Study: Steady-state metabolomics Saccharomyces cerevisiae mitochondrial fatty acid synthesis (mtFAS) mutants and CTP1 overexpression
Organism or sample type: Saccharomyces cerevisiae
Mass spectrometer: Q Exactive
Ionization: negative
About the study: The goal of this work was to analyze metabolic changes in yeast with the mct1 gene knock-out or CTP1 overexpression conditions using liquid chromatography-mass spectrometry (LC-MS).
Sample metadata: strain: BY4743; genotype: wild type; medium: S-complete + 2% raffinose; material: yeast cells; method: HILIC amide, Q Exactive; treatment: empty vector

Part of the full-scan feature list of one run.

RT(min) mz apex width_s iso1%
2.06 82.030 6.0e6 7 -
2.06 185.013 4.1e6 6 -
2.06 99.020 3.1e6 4 -
2.06 130.046 2.5e6 10 -
2.06 132.061 2.2e6 10 -
2.06 94.041 1.9e6 11 -
2.06 176.058 1.7e6 5 -
2.07 107.026 9.0e6 4 -
2.07 82.041 6.0e6 2 -
2.07 110.036 5.5e6 13 -
2.07 142.041 5.4e6 13 -
2.07 81.046 3.9e6 7 -
2.07 140.987 3.6e6 5 -
2.07 107.038 3.3e6 5 -
2.07 104.026 3.2e6 5 -
2.07 131.045 3.0e6 4 -
2.07 111.020 3.0e6 2 -
2.07 123.020 2.9e6 10 -
2.07 186.056 2.7e6 4 -
2.07 84.029 1.9e6 2 -
2.07 176.998 1.4e6 3 -
2.07 108.021 3.8e6 3 -
2.07 168.103 2.2e6 4 -
2.07 277.122 1.8e6 5 -
2.07 177.042 1.7e6 3 -
2.08 89.015 7.9e6 7 -
2.08 135.032 3.2e6 12 -
2.08 431.258 2.5e6 4 33
2.08 97.005 2.1e6 4 -
2.08 119.049 1.7e6 4 -
2.08 122.056 1.6e6 10 -
2.08 315.101 7.5e6 3 -
2.08 82.041 5.4e6 4 -
2.08 509.289 2.2e6 4 -
2.09 160.071 1.9e6 14 -
2.09 180.842 4.4e6 2 -
2.09 144.046 3.4e6 2 -
2.09 179.083 2.5e6 4 -
2.09 175.098 2.1e6 6 -
2.09 339.145 2.0e6 4 -
2.09 209.083 1.9e6 7 -
2.09 280.132 1.7e6 3 -
2.09 254.116 1.6e6 4 -
2.09 151.099 1.5e6 2 -
2.09 228.161 1.4e6 3 -
2.09 238.109 1.4e6 8 -
2.09 193.051 1.4e6 3 -
2.09 564.192 1.4e6 3 -
2.10 313.239 1.1e7 4 17
2.10 243.197 9.4e6 3 17
2.10 479.161 9.1e6 4 25
2.10 483.273 5.9e6 3 27
2.10 428.325 4.7e6 3 -
2.10 143.108 4.5e6 3 -
2.10 582.271 4.4e6 3 -
2.10 481.258 4.1e6 3 26
2.10 213.150 3.7e6 3 -
2.10 257.212 3.0e6 4 -
2.10 193.135 2.3e6 3 -
2.10 297.161 2.1e6 3 -
2.10 237.125 1.9e6 3 -
2.10 265.181 1.9e6 3 -
2.10 283.191 1.9e6 8 -
2.10 259.192 1.6e6 5 -
2.10 124.016 1.5e6 6 -
2.11 235.088 6.5e6 3 -
2.11 82.030 5.1e6 2 -
2.11 106.046 1.9e6 2 -
2.11 144.046 2.5e6 3 -
2.11 253.120 2.0e6 6 -
2.12 165.056 3.6e6 4 -
2.12 81.046 3.1e6 4 -
2.12 285.207 5.8e6 3 25
2.12 433.307 5.5e6 3 29
2.12 457.333 5.5e6 2 34
2.12 459.312 4.1e6 3 31
2.12 417.214 3.1e6 3 -
2.12 337.123 2.7e6 3 -
2.12 199.134 2.5e6 3 -
2.12 185.119 2.0e6 3 -
2.12 167.108 2.0e6 3 -
2.12 753.457 1.8e6 4 49
2.12 805.488 1.8e6 5 44
2.12 751.441 1.7e6 4 -
2.12 295.119 1.6e6 4 -
2.12 580.187 1.6e6 2 -
2.12 632.431 1.5e6 4 -
2.12 284.975 1.5e6 4 -
2.12 229.181 1.5e6 2 -
2.13 725.426 7.5e6 3 44
2.13 225.008 7.2e6 3 -
2.13 171.103 5.6e6 3 -
2.13 302.985 5.3e6 2 -
2.13 303.138 4.6e6 2 -
2.13 723.410 4.3e6 3 35
2.13 445.187 4.1e6 2 29
2.13 121.030 4.0e6 3 -
2.13 275.069 3.9e6 3 -
2.13 443.171 3.9e6 2 22
2.13 215.165 3.8e6 3 -
2.13 304.167 3.2e6 3 -
2.13 336.045 2.6e6 3 -
2.13 211.098 2.5e6 4 -
2.13 167.062 2.2e6 3 -
2.13 771.530 2.1e6 4 56
2.13 327.218 2.1e6 2 -
2.13 172.041 2.0e6 3 -
2.13 347.104 1.9e6 2 -
2.13 459.167 1.9e6 2 -
2.13 331.249 1.8e6 3 -
2.13 355.177 1.8e6 3 -
2.13 116.051 1.6e6 5 -
2.13 167.046 1.5e6 3 -
2.13 774.530 1.5e6 4 -
2.13 443.317 1.5e6 3 -
2.13 136.041 1.4e6 4 -
2.13 190.088 1.4e6 2 -
2.13 697.394 1.4e6 3 -
2.13 329.234 2.8e6 3 -
2.13 353.161 1.5e6 2 -
2.13 465.145 1.4e6 3 -
2.14 686.477 2.3e6 4 49
2.14 242.176 4.9e6 4 16
2.14 807.504 2.5e6 4 -
2.14 343.213 2.1e6 3 -
2.14 121.030 2.1e6 1 -
2.14 788.546 1.9e6 4 -
2.14 730.468 1.4e6 4 -
2.15 124.992 3.7e6 3 -
2.15 496.257 2.0e6 4 -
2.15 82.030 5.3e6 3 -
2.15 82.041 3.8e6 3 -
2.15 129.034 1.5e6 3 -
2.16 496.269 4.9e6 4 19
2.16 164.083 2.1e6 6 -
2.17 150.068 8.6e6 4 -
2.17 464.278 7.4e6 4 23
2.17 135.057 4.0e6 23 -
2.17 435.252 3.8e6 4 21
2.17 618.309 2.5e6 3 -
2.17 492.310 1.9e6 4 -
2.17 176.998 1.4e6 3 -
2.17 178.062 2.5e6 21 -
2.17 452.280 2.2e6 4 46
2.17 468.237 2.0e6 4 -
2.17 971.612 1.8e6 3 48
2.18 466.258 2.5e6 4 26
2.18 540.331 2.3e6 2 -
2.19 943.581 6.2e6 4 50
2.19 554.310 5.2e6 3 42
2.19 558.332 4.6e6 4 47
2.19 519.321 4.1e6 4 27
2.19 528.287 3.8e6 3 -
2.19 543.258 2.6e6 4 -
2.19 433.236 1.7e6 4 -
2.19 578.322 1.4e6 3 -
2.20 156.964 4.9e6 2 -
2.20 180.842 4.4e6 2 -
2.20 178.844 4.0e6 2 -
2.20 540.319 4.2e6 4 -
2.20 132.061 2.5e6 2 -
2.21 452.267 8.3e6 4 -
2.21 537.321 5.6e6 3 -
2.21 164.065 4.6e6 10 -
2.22 101.000 1.5e6 3 -
2.22 132.061 1.6e6 4 -
2.22 424.247 5.4e6 7 -
2.23 85.030 1.7e6 11 -
2.25 180.842 1.1e7 2 -
2.25 82.954 4.6e6 2 -
2.25 156.964 3.4e6 1 -
2.25 84.951 2.0e6 2 -
2.25 222.765 1.9e6 2 -
2.25 134.895 1.8e6 2 -
2.25 344.144 3.5e6 6 -
2.25 124.992 1.8e6 2 -
2.25 341.144 1.8e6 7 -
2.26 82.030 6.2e6 3 -
2.26 509.300 4.1e6 6 27
2.26 82.041 4.1e6 3 -
2.26 174.067 4.0e6 24 -
2.26 512.300 3.5e6 3 26
2.26 147.057 2.2e6 7 -
2.26 180.078 1.8e6 11 -
2.26 551.311 1.7e6 2 -
2.27 340.140 1.0e7 7 -
2.27 241.073 3.3e6 16 -
2.27 333.111 1.9e6 10 -
2.27 273.090 7.3e6 7 19
2.27 357.156 6.4e6 4 20
2.27 101.025 3.7e6 11 -
2.27 526.315 3.6e6 3 -
2.27 422.232 2.2e6 4 -
2.27 524.300 2.0e6 3 30
2.27 507.284 1.6e6 3 -
2.27 510.284 1.6e6 3 -
2.28 219.089 1.4e6 13 -
2.29 396.216 3.3e6 5 -
2.29 498.284 1.4e6 3 -
2.30 82.030 5.7e6 2 -
2.30 82.041 4.0e6 2 -
2.30 97.041 6.1e6 4 -
2.30 203.094 2.7e6 16 -
2.30 117.046 2.5e6 17 -
2.32 82.041 4.7e6 2 -
2.32 122.073 1.5e6 16 -
2.32 473.218 1.5e6 5 -
2.33 134.895 2.7e6 1 -
2.34 80.917 6.8e6 6 -
2.34 110.036 5.8e6 3 -
2.34 176.083 2.4e6 21 -
2.34 205.073 3.9e6 12 -
2.35 151.063 2.0e6 12 -
2.35 150.068 1.1e7 11 10
2.35 146.073 1.0e7 11 10
2.35 123.057 8.9e6 13 -
2.35 156.057 7.6e6 12 10
2.35 162.068 7.4e6 22 -
2.35 189.078 7.1e6 12 -
2.35 82.030 6.7e6 4 -
2.35 185.083 6.6e6 15 13
2.35 82.041 6.2e6 3 -
2.35 115.031 4.5e6 12 -
2.35 119.062 4.3e6 15 -
2.35 81.046 4.3e6 10 -
2.35 158.073 4.2e6 14 -
2.35 138.068 4.0e6 16 -
2.35 134.073 3.5e6 17 -
2.35 224.094 3.4e6 13 -
2.35 121.028 2.6e6 2 -
2.35 165.078 2.5e6 12 -
2.35 170.073 2.4e6 11 -
2.35 172.071 2.2e6 13 -
2.35 129.046 2.0e6 11 -
2.35 131.062 1.9e6 13 -
2.35 215.094 1.8e6 21 -
2.35 94.030 1.8e6 21 -
2.35 186.068 1.6e6 8 -
2.35 119.049 1.6e6 3 -
2.35 187.099 1.5e6 16 -
2.35 120.061 1.5e6 6 -
2.36 217.073 1.9e6 18 -
2.36 271.228 2.8e6 10 -
2.39 106.045 4.0e6 2 -
2.39 141.021 2.2e6 5 -
2.40 82.041 5.9e6 2 -
2.40 139.052 1.8e6 8 -
2.40 110.045 1.8e6 11 -
2.40 103.031 1.5e6 7 -
2.41 82.030 6.4e6 1 -
2.41 121.041 5.5e6 23 -
2.41 132.061 2.2e6 13 -
2.43 108.057 5.2e6 13 -
2.44 82.041 5.5e6 2 -
2.44 110.036 5.2e6 16 -
2.44 93.046 1.5e6 11 -
2.44 82.030 5.9e6 2 -
2.45 572.236 1.5e6 3 -
2.45 255.233 3.9e6 5 -
2.45 283.264 2.1e6 4 -
2.45 151.099 2.1e6 2 -
2.47 188.094 4.3e6 11 -
2.47 81.046 3.8e6 6 -
2.47 227.105 3.8e6 8 -
2.47 230.105 2.8e6 8 -
2.47 106.037 1.6e6 3 -
2.47 110.073 1.6e6 6 -
2.47 202.110 1.4e6 4 -
2.47 82.041 5.2e6 3 -
2.47 176.094 2.0e6 6 -
2.47 134.047 1.5e6 4 -
2.48 158.056 2.8e6 4 -
2.48 121.056 1.5e6 2 -
2.48 269.116 2.0e6 3 -
2.48 296.127 1.4e6 3 -
2.49 82.030 4.5e6 2 -
2.49 97.005 4.1e6 4 -
2.49 121.028 3.9e6 2 -
2.49 130.029 1.5e6 4 -
2.50 93.010 9.5e6 4 -
2.50 155.037 9.3e6 3 9
2.50 119.025 7.6e6 5 -
2.50 161.047 7.5e6 4 8
2.50 170.048 5.9e6 2 -
2.50 117.021 5.7e6 3 -
2.50 141.021 4.5e6 2 -
2.50 158.036 4.1e6 3 -
2.50 118.005 4.0e6 2 -
2.50 124.016 3.6e6 1 -
2.50 132.021 3.6e6 3 -
2.50 185.047 3.5e6 4 -
2.50 144.044 3.1e6 2 -
2.50 145.016 2.7e6 1 -
2.50 174.042 2.7e6 2 -
2.50 189.042 2.4e6 17 -
2.50 198.042 2.1e6 3 -
2.50 129.034 1.9e6 3 -
2.50 134.040 1.7e6 2 -
2.50 168.032 1.6e6 3 -
2.50 156.032 1.6e6 3 -
2.50 163.027 1.5e6 2 -
2.50 147.040 1.5e6 3 -
2.50 171.032 2.1e6 3 -
2.50 114.010 2.0e6 3 -
2.50 142.016 1.5e6 2 -
2.52 140.987 7.2e6 9 -
2.52 185.013 3.4e6 7 -
2.53 82.030 3.1e6 3 -
2.54 535.316 3.5e6 5 -
2.54 134.048 2.9e6 3 -
2.54 538.315 2.7e6 5 -
2.54 209.082 1.7e6 8 -
2.55 552.331 2.7e6 5 -
2.55 165.042 1.7e6 14 -
2.57 159.103 1.4e6 6 -
2.57 396.216 1.7e6 6 -
2.58 276.100 2.1e6 5 -
2.58 290.116 1.8e6 1 -
2.58 216.053 1.4e6 12 -
2.58 265.084 1.4e6 12 -
2.60 134.047 2.9e6 1 -
2.60 172.992 1.8e6 7 -
2.60 101.000 3.5e6 2 -
2.60 133.016 2.5e6 1 -
2.61 82.041 3.8e6 8 -
2.61 354.089 1.1e7 2 22
2.61 175.098 2.9e6 7 -
2.61 287.223 1.5e6 6 -
2.61 150.068 3.6e6 2 -
2.62 107.038 7.4e6 1 -
2.63 265.148 8.6e6 12 -
2.63 145.087 4.3e6 2 -
2.63 315.101 3.0e6 2 -
2.63 149.061 2.6e6 2 -
2.63 310.099 1.9e6 4 -
2.64 147.068 9.6e6 8 -
2.64 176.058 2.3e6 17 -
2.64 147.032 9.5e6 6 6
2.64 159.032 9.1e6 3 -
2.64 120.021 8.0e6 3 -
2.64 182.047 7.8e6 6 -
2.64 117.021 6.9e6 2 -
2.64 108.021 6.3e6 2 -
2.64 223.074 5.1e6 12 -
2.64 188.058 4.9e6 12 -
2.64 97.005 4.9e6 1 -
2.64 121.028 4.5e6 1 -
2.64 146.047 4.1e6 6 -
2.64 124.016 3.7e6 2 -
2.64 118.005 3.4e6 2 -
2.64 101.000 3.3e6 2 -
2.64 186.042 3.3e6 7 -
2.64 197.058 3.0e6 3 -
2.64 138.031 3.0e6 12 -
2.64 144.021 2.9e6 3 -
2.64 145.016 2.8e6 1 -
2.64 122.056 2.7e6 7 -
2.64 102.010 2.4e6 3 -
2.64 227.069 2.2e6 13 -
2.64 177.042 2.2e6 13 -
2.64 133.016 2.2e6 3 -
2.64 136.016 2.1e6 6 -
2.64 94.005 2.1e6 3 -
2.64 135.945 2.1e6 5 -
2.64 215.069 2.0e6 12 -
2.64 156.032 2.0e6 6 -
2.64 123.032 1.9e6 2 -
2.64 168.032 1.8e6 5 -
2.64 167.037 1.7e6 3 -
2.64 175.026 1.7e6 8 -
2.64 130.029 1.6e6 2 -
2.64 113.000 1.6e6 2 -
2.64 214.093 1.6e6 9 -
2.64 174.031 1.5e6 13 -
2.64 106.038 8.0e6 2 -
2.64 106.046 2.9e6 2 -
2.64 106.005 1.5e6 2 -
2.65 255.233 2.6e6 3 -
2.65 93.021 1.4e6 8 -
2.65 201.042 1.4e6 13 -
2.66 226.085 2.0e6 12 -
2.66 120.061 1.5e6 7 -
2.66 427.322 2.4e6 4 -
2.67 183.041 4.6e6 3 -
2.67 135.971 2.3e6 4 -
2.67 239.069 2.1e6 12 -
2.67 139.052 1.7e6 4 -
2.67 112.986 1.5e6 6 -
2.67 213.053 1.4e6 8 -
2.67 165.056 3.4e6 3 -
2.68 315.254 5.0e6 3 25
2.68 147.046 1.4e6 3 -
2.68 479.161 2.3e6 5 -
2.68 483.273 1.4e6 4 -
2.68 99.020 6.0e6 4 -
2.69 170.997 2.6e6 6 -
2.69 252.100 8.1e6 10 -
2.69 134.060 4.7e6 12 -
2.69 199.074 4.7e6 13 -
2.69 264.100 4.4e6 7 -
